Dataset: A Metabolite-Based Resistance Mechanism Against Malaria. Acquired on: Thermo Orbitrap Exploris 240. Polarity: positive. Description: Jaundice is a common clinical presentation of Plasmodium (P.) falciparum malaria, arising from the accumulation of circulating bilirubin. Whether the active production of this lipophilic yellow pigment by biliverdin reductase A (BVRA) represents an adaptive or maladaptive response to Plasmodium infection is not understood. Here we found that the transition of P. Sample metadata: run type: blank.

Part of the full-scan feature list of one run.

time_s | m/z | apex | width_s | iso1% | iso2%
915 | 846.9962 | 1.8e4 | 16 | - | -
915 | 352.2324 | 1.2e4 | 11 | - | -
915 | 202.9983 | 1.2e4 | 8 | - | -
915 | 483.4078 | 1.1e4 | 7 | - | -
916 | 844.3300 | 2.5e4 | 8 | - | -
916 | 139.0494 | 1.7e4 | 16 | - | -
917 | 757.3015 | 3.1e4 | 11 | - | -
917 | 857.4682 | 1.9e4 | 6 | - | -
917 | 145.1697 | 1.4e4 | 13 | - | -
917 | 323.8660 | 1.2e4 | 21 | - | -
918 | 848.8255 | 2.5e4 | 8 | - | -
918 | 844.6070 | 1.3e4 | 11 | - | -
918 | 101.1152 | 1.1e4 | 8 | - | -
919 | 799.4220 | 4.6e4 | 6 | - | -
919 | 893.2350 | 2.6e4 | 18 | - | -
919 | 893.4695 | 2.4e4 | 6 | - | -
919 | 564.3579 | 1.3e4 | 6 | - | -
920 | 796.7874 | 1.8e4 | 6 | - | -
920 | 351.8433 | 1.1e4 | 6 | - | -
921 | 843.9428 | 3.0e4 | 6 | - | -
921 | 800.0514 | 1.8e4 | 19 | - | -
921 | 152.0703 | 1.4e4 | 11 | - | -
921 | 109.0758 | 1.1e4 | 21 | - | -
922 | 890.7643 | 7.7e4 | 8 | - | -
922 | 844.3848 | 1.7e4 | 8 | - | -
922 | 799.9979 | 1.7e4 | 10 | - | -
922 | 306.3060 | 1.5e4 | 25 | - | -
922 | 187.9809 | 1.5e4 | 47 | - | -
922 | 139.0497 | 1.3e4 | 8 | - | -
922 | 324.2375 | 1.1e4 | 6 | - | -
922 | 158.1172 | 9.6e3 | 6 | - | -
923 | 342.9016 | 2.4e4 | 87 | - | -
924 | 799.4738 | 3.4e4 | 9 | - | -
924 | 315.9408 | 3.2e4 | 74 | - | -
924 | 126.0547 | 1.9e4 | 123 | - | -
924 | 895.4670 | 1.5e4 | 10 | - | -
924 | 242.2838 | 1.5e4 | 34 | - | -
924 | 292.8871 | 1.4e4 | 15 | - | -
924 | 302.1957 | 1.4e4 | 7 | - | -
924 | 171.0059 | 1.3e4 | 15 | - | -
925 | 162.9671 | 8.9e4 | 170 | - | -
925 | 841.1091 | 6.7e4 | 8 | - | -
925 | 891.0597 | 1.7e4 | 7 | - | -
925 | 226.1798 | 1.3e4 | 8 | - | -
925 | 707.4897 | 1.2e4 | 6 | - | -
925 | 194.9747 | 1.1e4 | 10 | - | -
925 | 114.0547 | 1.8e4 | 182 | - | -
925 | 439.3817 | 1.2e4 | 45 | - | -
925 | 758.4502 | 1.2e4 | 7 | - | -
925 | 801.5219 | 1.1e4 | 6 | - | -
926 | 890.5287 | 3.2e4 | 8 | - | -
926 | 80.9476 | 1.4e4 | 9 | - | -
927 | 843.8888 | 3.9e4 | 8 | - | -
927 | 799.5275 | 2.3e4 | 15 | - | -
927 | 842.7204 | 2.0e4 | 16 | - | -
927 | 400.3051 | 1.9e4 | 32 | - | -
927 | 335.9090 | 1.4e4 | 18 | - | -
927 | 158.1649 | 1.4e4 | 15 | - | -
927 | 798.8394 | 1.3e4 | 7 | - | -
927 | 762.3968 | 1.1e4 | 7 | - | -
928 | 841.2217 | 8.0e4 | 6 | - | -
928 | 842.4970 | 1.6e4 | 12 | - | -
928 | 272.1853 | 1.5e4 | 183 | - | -
928 | 139.0495 | 1.5e4 | 7 | - | -
928 | 116.1261 | 1.3e4 | 18 | - | -
929 | 759.6514 | 3.8e4 | 5 | - | -
929 | 844.7737 | 2.3e4 | 7 | - | -
929 | 238.9069 | 1.6e4 | 20 | - | -
929 | 237.1693 | 1.5e4 | 4 | - | -
929 | 206.0664 | 1.2e4 | 7 | - | -
930 | 797.0005 | 5.8e4 | 15 | - | -
930 | 361.8721 | 3.0e4 | 100 | - | -
930 | 842.6080 | 3.0e4 | 6 | - | -
930 | 341.2429 | 1.3e4 | 22 | - | -
930 | 760.0488 | 1.1e4 | 7 | - | -
931 | 759.5513 | 3.7e4 | 9 | - | -
931 | 841.7237 | 2.5e4 | 10 | - | -
931 | 757.2001 | 2.3e4 | 14 | - | -
931 | 857.6696 | 1.5e4 | 9 | - | -
931 | 600.4670 | 1.4e4 | 8 | - | -
931 | 94.0649 | 1.3e4 | 26 | - | -
931 | 584.4724 | 1.2e4 | 11 | - | -
932 | 759.4517 | 5.0e4 | 6 | - | -
932 | 844.6056 | 3.6e4 | 7 | - | -
932 | 307.8895 | 2.3e4 | 123 | - | -
932 | 759.6011 | 1.7e4 | 8 | - | -
932 | 298.2736 | 1.5e4 | 9 | - | -
932 | 759.1502 | 1.4e4 | 4 | - | -
932 | 114.1275 | 1.3e4 | 27 | - | -
933 | 841.4997 | 6.6e4 | 11 | - | -
933 | 844.3280 | 4.6e4 | 7 | - | -
933 | 759.2505 | 3.1e4 | 6 | - | -
933 | 185.0230 | 2.9e4 | 373 | - | -
933 | 802.2597 | 2.6e4 | 12 | - | -
933 | 894.2297 | 2.5e4 | 5 | - | -
933 | 540.4461 | 1.7e4 | 17 | - | -
934 | 723.3341 | 4.4e4 | 5 | - | -
934 | 140.9855 | 3.0e4 | 164 | - | -
934 | 797.8424 | 2.7e4 | 9 | - | -
935 | 841.3892 | 7.1e4 | 7 | - | -
935 | 779.6994 | 2.4e4 | 7 | - | -
935 | 846.8302 | 2.3e4 | 6 | - | -
935 | 842.4428 | 2.0e4 | 9 | - | -
935 | 244.1903 | 1.9e4 | 160 | - | -
935 | 324.8825 | 1.7e4 | 65 | - | -
935 | 139.0494 | 1.6e4 | 8 | - | -
935 | 293.1954 | 1.2e4 | 8 | - | -
935 | 804.3689 | 1.1e4 | 6 | - | -
936 | 857.4673 | 2.8e4 | 11 | - | -
936 | 842.9985 | 2.0e4 | 8 | - | -
936 | 292.8870 | 1.8e4 | 5 | - | -
936 | 233.1856 | 1.8e4 | 186 | - | -
936 | 798.5793 | 1.6e4 | 8 | - | -
937 | 890.5861 | 5.3e4 | 5 | - | -
937 | 842.6657 | 3.4e4 | 8 | - | -
937 | 285.9082 | 1.8e4 | 87 | - | -
937 | 757.4517 | 1.7e4 | 7 | - | -
937 | 186.9559 | 1.7e4 | 112 | - | -
937 | 97.0394 | 1.2e4 | 10 | - | -
938 | 169.0968 | 1.2e4 | 7 | - | -
938 | 893.2939 | 3.6e4 | 6 | - | -
938 | 84.9595 | 2.0e4 | 305 | - | -
938 | 845.9951 | 1.9e4 | 6 | - | -
938 | 155.1064 | 1.5e4 | 7 | - | -
938 | 375.3043 | 1.5e4 | 21 | - | -
938 | 242.2838 | 1.4e4 | 9 | - | -
939 | 799.5287 | 5.0e4 | 3 | - | -
939 | 333.9135 | 3.4e4 | 115 | - | -
939 | 844.2203 | 2.9e4 | 6 | - | -
939 | 310.2219 | 1.7e4 | 277 | - | -
940 | 334.9113 | 4.7e4 | 122 | - | -
940 | 800.1027 | 3.0e4 | 10 | - | -
940 | 842.9429 | 2.6e4 | 9 | 79 | -
940 | 842.4986 | 2.2e4 | 9 | - | -
940 | 139.0493 | 1.9e4 | 12 | - | -
940 | 296.2426 | 1.8e4 | 87 | - | -
940 | 116.1261 | 1.8e4 | 8 | - | -
940 | 802.1535 | 1.4e4 | 9 | - | -
940 | 254.1594 | 1.4e4 | 7 | - | -
940 | 847.9409 | 1.1e4 | 8 | - | -
941 | 757.4012 | 2.9e4 | 17 | - | -
941 | 797.8418 | 2.2e4 | 9 | - | -
941 | 799.6328 | 2.2e4 | 18 | - | -
941 | 360.8743 | 1.7e4 | 73 | - | -
941 | 171.1377 | 1.6e4 | 27 | - | -
942 | 890.7054 | 6.1e4 | 21 | - | -
942 | 857.5682 | 2.2e4 | 33 | - | -
942 | 341.2429 | 1.2e4 | 8 | - | -
943 | 757.2509 | 4.3e4 | 13 | - | -
943 | 274.9144 | 2.9e4 | 123 | - | -
943 | 844.3842 | 2.5e4 | 16 | - | -
943 | 842.7213 | 2.5e4 | 12 | - | -
943 | 759.2501 | 2.5e4 | 9 | - | -
943 | 894.5246 | 2.2e4 | 12 | - | -
943 | 757.5013 | 2.1e4 | 21 | - | -
944 | 841.7216 | 2.2e4 | 9 | - | -
945 | 799.3166 | 9.4e4 | 6 | - | -
945 | 74.0949 | 6.3e4 | 29 | - | -
945 | 891.0591 | 2.8e4 | 9 | - | -
945 | 846.3295 | 2.6e4 | 6 | - | -
945 | 893.9958 | 2.3e4 | 17 | - | -
945 | 272.1853 | 1.7e4 | 18 | - | -
945 | 798.4221 | 1.3e4 | 6 | - | -
946 | 801.6297 | 2.0e4 | 8 | - | -
946 | 388.3163 | 1.7e4 | 22 | - | -
947 | 843.4435 | 5.1e4 | 5 | - | -
947 | 142.1588 | 2.5e4 | 341 | - | -
947 | 801.2602 | 2.0e4 | 10 | - | -
947 | 801.4737 | 1.8e4 | 6 | - | -
947 | 238.9069 | 1.6e4 | 5 | - | -
947 | 301.2045 | 1.2e4 | 7 | - | -
948 | 857.2671 | 4.2e4 | 12 | - | -
948 | 96.0442 | 3.3e4 | 427 | - | -
948 | 799.0517 | 3.0e4 | 8 | - | -
948 | 802.3129 | 3.0e4 | 12 | - | -
948 | 846.7173 | 3.0e4 | 10 | - | -
948 | 894.4623 | 1.9e4 | 6 | - | -
949 | 841.6675 | 3.1e4 | 10 | - | -
949 | 762.1968 | 2.0e4 | 9 | - | -
949 | 847.1056 | 1.9e4 | 8 | - | -
949 | 798.7902 | 1.8e4 | 10 | - | -
949 | 613.1580 | 1.6e4 | 7 | - | -
949 | 844.4406 | 2.7e4 | 11 | - | -
949 | 183.1489 | 1.3e4 | 7 | - | -
950 | 757.3510 | 6.1e4 | 4 | - | -
950 | 757.5511 | 3.6e4 | 9 | - | -
950 | 757.1500 | 3.0e4 | 10 | - | -
950 | 845.4432 | 2.3e4 | 5 | - | -
950 | 292.8869 | 1.6e4 | 7 | - | -
950 | 146.0809 | 1.5e4 | 20 | - | -
951 | 891.1183 | 2.4e4 | 17 | - | -
951 | 721.2875 | 2.4e4 | 12 | - | -
951 | 761.4468 | 1.8e4 | 7 | - | -
951 | 760.1468 | 1.5e4 | 12 | - | -
952 | 799.1054 | 4.3e4 | 7 | - | -
952 | 846.7722 | 2.6e4 | 6 | - | -
952 | 798.7375 | 2.3e4 | 13 | - | -
952 | 124.0391 | 2.1e4 | 103 | - | -
952 | 757.4501 | 2.0e4 | 7 | - | -
952 | 799.7851 | 1.9e4 | 8 | - | -
